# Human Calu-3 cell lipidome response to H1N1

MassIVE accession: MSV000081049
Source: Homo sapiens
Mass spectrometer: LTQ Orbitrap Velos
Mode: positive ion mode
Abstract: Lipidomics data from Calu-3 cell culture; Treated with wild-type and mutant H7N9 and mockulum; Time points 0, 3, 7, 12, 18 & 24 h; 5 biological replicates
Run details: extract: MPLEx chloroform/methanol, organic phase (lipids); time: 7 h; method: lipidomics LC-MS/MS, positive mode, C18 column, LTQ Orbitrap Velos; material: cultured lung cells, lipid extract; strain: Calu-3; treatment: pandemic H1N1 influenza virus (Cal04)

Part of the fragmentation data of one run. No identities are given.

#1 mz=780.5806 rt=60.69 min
5 to 20%: 762.659. 20 to 50%: 389.302. over 50%: 392.283.

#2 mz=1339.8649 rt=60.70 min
5 to 20%: 632.603,725.591,769.892,783.784,914.902,956.949,974.925. 20 to 50%: 1280.056,1321.420. over 50%: 1322.068.

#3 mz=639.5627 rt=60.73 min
20 to 50%: 93.069,97.064,121.100,135.115. over 50%: 95.084,283.259,284.262,307.295,311.290,312.293.

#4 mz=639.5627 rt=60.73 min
5 to 20%: 227.156,305.302,313.356,603.628. 20 to 50%: 312.288,621.627. over 50%: 283.321,284.309,307.337,311.347.

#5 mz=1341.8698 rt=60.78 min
5 to 20%: 942.727,1030.537,1309.777,1312.621. 20 to 50%: 368.353,845.622,1002.888,1241.335,1255.118. over 50%: 1323.820.

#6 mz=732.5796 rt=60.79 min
5 to 20%: 135.932,368.429,421.409,587.576,639.692,669.791,690.555. 20 to 50%: 508.605. over 50%: 184.073,607.610.

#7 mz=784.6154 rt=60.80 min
5 to 20%: 184.160,602.626,603.669,605.878,606.689,621.627,686.720. 20 to 50%: 622.699. over 50%: 604.725,725.582.

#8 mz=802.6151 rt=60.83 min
5 to 20%: 414.271,509.299,661.641,679.628. 20 to 50%: 183.990. over 50%: 759.576.

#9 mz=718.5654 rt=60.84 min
5 to 20%: 451.961,485.257,599.571,627.735,653.859,672.879,705.168. 20 to 50%: 379.428. over 50%: 184.150.

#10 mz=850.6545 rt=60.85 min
5 to 20%: 185.036,667.615. 20 to 50%: 791.573. over 50%: 184.021.

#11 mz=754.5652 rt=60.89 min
5 to 20%: 95.084,121.100,135.115,391.315,710.508. 20 to 50%: 120.965,164.006,294.312,392.287. over 50%: 363.284.

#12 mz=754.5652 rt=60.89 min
up to 5%: 387.300,590.617,630.640. 5 to 20%: 386.335,414.339,415.411,709.926. over 50%: 710.580.
